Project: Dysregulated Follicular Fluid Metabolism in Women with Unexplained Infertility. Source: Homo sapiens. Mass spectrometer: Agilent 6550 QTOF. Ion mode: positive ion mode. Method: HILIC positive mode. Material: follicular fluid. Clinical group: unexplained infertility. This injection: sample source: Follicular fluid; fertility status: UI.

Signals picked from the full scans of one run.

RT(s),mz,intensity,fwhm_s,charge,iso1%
627,502.8168,2.5e3,182,-,-
627,518.7844,2.2e3,207,-,-
627,622.7759,1.9e3,115,-,-
627,189.0570,1.4e3,77,-,-
627,236.9264,1.3e3,60,-,-
627,418.7639,1.1e3,99,-,-
627,478.7656,9.7e2,87,-,-
627,444.0523,7.9e2,57,-,-
627,252.0351,7.6e2,62,-,-
631,151.0407,8.4e3,197,-,-
631,402.2085,5.6e3,20,-,-
631,296.1270,3.5e3,66,-,-
631,326.1303,3.4e3,17,-,-
631,139.0234,2.2e3,192,-,-
631,358.8109,1.8e3,128,-,-
631,132.0160,1.7e3,186,-,-
631,500.7500,1.5e3,111,-,-
631,403.2051,1.3e3,17,-,-
631,318.9002,1.3e3,85,-,-
631,290.1194,1.1e3,79,-,-
637,133.0298,7.1e3,201,-,-
637,119.0145,6.6e3,194,-,-
637,278.8711,1.5e3,154,-,-
637,660.7232,1.1e3,84,-,-
637,742.7327,1.0e3,81,-,-
637,333.1802,9.8e2,87,-,-
637,758.6981,9.4e2,93,-,-
637,728.5808,8.6e2,36,-,-
640,141.0351,3.7e3,189,-,-
640,137.0074,3.3e3,164,-,-
640,120.0639,3.1e3,214,-,-
640,118.0002,2.2e3,189,-,-
640,282.1149,2.1e3,58,-,-
640,638.7417,1.4e3,162,-,-
640,644.7559,1.2e3,94,-,-
640,147.0093,1.1e3,152,-,-
640,600.7891,1.0e3,86,-,-
640,904.6860,7.6e2,45,-,-
644,328.1357,6.7e3,24,-,-
644,201.0993,5.8e3,167,-,-
644,173.0612,5.6e3,189,-,-
644,384.1187,4.7e3,41,1,23
644,193.0513,4.5e3,189,-,-
644,187.0766,3.3e3,197,-,-
644,213.1204,2.3e3,33,-,-
644,367.0928,2.1e3,46,-,-
644,113.0036,1.8e3,181,-,-
644,260.8576,1.5e3,107,-,-
644,350.1178,1.4e3,18,-,-
644,194.8875,1.3e3,98,-,-
644,256.2613,9.4e2,24,-,-
644,244.1155,9.3e2,60,-,-
647,114.0539,6.0e3,21,-,-
647,127.0848,5.1e3,32,-,-
647,221.0903,3.9e3,53,-,-
647,132.9713,3.5e3,212,-,-
647,398.8283,3.4e3,218,-,-
647,323.1039,2.1e3,58,-,-
647,155.0794,2.0e3,84,-,-
647,195.0713,1.5e3,27,-,-
647,238.0264,1.3e3,114,-,-
647,148.0447,1.1e3,68,-,-
647,314.8459,1.1e3,73,-,-
647,602.1535,9.8e2,18,-,-
647,363.0921,9.5e2,41,-,-
647,780.6811,9.4e2,41,-,-
652,144.0639,3.9e3,57,-,-
652,132.0460,2.5e3,27,-,-
652,151.0850,2.0e3,89,-,-
652,199.0781,1.8e3,90,-,-
652,244.8939,1.6e3,187,-,-
652,104.9990,1.5e3,178,-,-
652,406.1015,1.0e3,24,-,-
652,335.0982,1.0e3,110,-,-
655,127.0485,7.3e3,21,-,-
655,304.1730,2.5e3,41,-,-
655,205.0858,2.4e3,63,-,-
655,310.1456,2.4e3,65,-,-
655,134.9681,1.6e3,124,-,-
655,736.7154,1.4e3,96,-,-
655,134.0289,1.2e3,153,-,-
655,167.0363,1.1e3,149,-,-
655,252.9285,1.1e3,98,-,-
660,203.0797,5.6e3,63,-,-
660,246.0903,2.2e3,41,-,-
660,285.0820,2.0e3,58,-,-
660,233.1174,9.6e2,44,-,-
664,281.0289,2.9e3,54,-,-
664,162.0732,1.6e3,40,-,-
664,193.0097,1.5e3,174,-,-
664,162.0598,1.4e3,71,-,-
664,305.0669,1.2e3,54,-,-
664,287.1037,1.2e3,203,-,-
664,324.1082,1.0e3,17,-,-
664,429.1175,8.7e2,27,-,-
668,191.0125,3.6e3,178,-,-
668,152.0493,1.8e3,107,-,-
668,206.0666,1.3e3,111,-,-
672,312.1082,4.1e3,22,-,-
672,253.0133,2.3e3,291,-,-
672,218.1095,2.0e3,25,-,-
672,259.1077,1.9e3,20,-,-
672,360.8687,1.5e3,149,-,-
672,441.2931,1.3e3,222,-,-
672,210.1325,1.3e3,165,-,-
672,171.0922,1.1e3,25,-,-
677,255.0989,6.6e3,20,-,-
677,454.1184,3.3e3,33,-,-
677,187.0567,1.6e3,36,-,-
677,432.1499,1.6e3,34,-,-
677,155.1166,1.5e3,153,-,-
677,480.8273,1.4e3,165,-,-
677,172.1504,1.3e3,37,-,-
677,381.0794,1.3e3,16,-,-
677,210.1106,8.0e2,33,-,-
680,277.0915,4.2e3,59,-,-
680,136.0600,2.5e3,141,-,-
680,153.0642,2.2e3,414,-,-
680,174.0781,2.2e3,34,-,-
680,256.1219,2.1e3,66,-,-
680,169.0951,1.2e3,72,-,-
685,132.0636,5.1e3,34,-,-
685,114.0910,4.7e3,86,-,-
685,232.1160,2.2e3,22,-,-
685,290.1215,2.0e3,116,-,-
685,267.1335,1.3e3,78,-,-
685,355.0148,1.2e3,162,-,-
685,278.1199,1.1e3,51,-,-
685,312.1963,1.1e3,42,-,-
685,380.2528,1.1e3,62,-,-
685,187.0727,1.1e3,25,-,-
685,331.1443,1.1e3,68,-,-
685,636.3360,1.1e3,25,-,-
689,346.1399,8.4e3,83,-,-
689,234.0945,7.7e3,22,-,-
689,254.1032,3.2e3,460,-,-
689,188.1735,3.2e3,374,-,-
689,585.2654,3.0e3,43,-,-
689,335.1755,2.7e3,227,-,-
689,483.2905,2.4e3,108,-,-
689,302.1567,2.3e3,22,-,-
689,198.0851,2.1e3,162,-,-
689,460.2150,1.8e3,37,-,-
689,325.1397,1.5e3,62,-,-
689,261.0566,1.3e3,91,-,-
689,206.1147,1.3e3,20,-,-
694,391.1682,8.1e3,20,-,-
694,362.1706,4.7e3,112,-,-
694,291.1320,3.4e3,127,-,-
694,381.1850,2.8e3,97,-,-
694,229.1158,2.6e3,28,-,-
694,376.1494,1.6e3,100,-,-
694,339.1635,1.4e3,78,-,-
694,160.1312,1.2e3,39,-,-
694,142.0943,1.2e3,25,-,-
694,268.1159,1.2e3,37,-,-
694,202.1114,1.1e3,28,-,-
697,123.0536,3.1e3,154,-,-
697,339.1917,2.1e3,74,-,-
697,267.1100,1.7e3,67,-,-
697,465.2400,1.4e3,51,-,-
697,202.2257,1.3e3,86,-,-
697,127.0225,1.3e3,50,-,-
697,578.3267,1.2e3,39,-,-
697,434.2095,1.2e3,83,-,-
697,446.2399,1.1e3,34,-,-
702,100.0799,3.1e3,108,-,-
702,222.0771,2.7e3,124,-,-
702,420.1941,2.0e3,55,-,-
702,413.2603,1.5e3,53,-,-
702,491.2969,1.4e3,42,-,-
702,427.2166,1.1e3,46,-,-
705,474.8195,1.9e3,254,-,-
705,465.2791,1.5e3,94,-,-
705,341.1880,1.5e3,78,-,-
705,389.1476,1.2e3,29,-,-
705,450.1737,1.2e3,25,-,-
705,420.2269,1.0e3,45,-,-
711,296.0987,8.5e3,17,-,-
711,373.2407,3.8e3,20,-,-
711,349.1570,2.6e3,47,-,-
711,402.1646,1.9e3,78,-,-
711,184.0598,1.8e3,73,-,-
711,303.0929,1.6e3,20,-,-
711,199.1529,1.2e3,75,-,-
714,244.1265,4.5e3,34,-,-
714,152.0694,3.0e3,166,-,-
714,341.2184,2.8e3,125,-,-
714,616.7596,1.8e3,173,-,-
714,314.9284,1.5e3,194,-,-
714,269.1535,1.2e3,45,-,-
714,473.2013,1.1e3,33,-,-
719,309.1800,3.6e3,83,-,-
719,157.1377,2.2e3,124,-,-
719,268.1560,1.7e3,88,-,-
719,363.1728,1.5e3,124,-,-
719,348.1229,1.3e3,20,-,-
722,242.1019,6.5e3,24,-,-
722,481.2747,1.2e3,28,-,-
722,534.7514,1.2e3,58,-,-
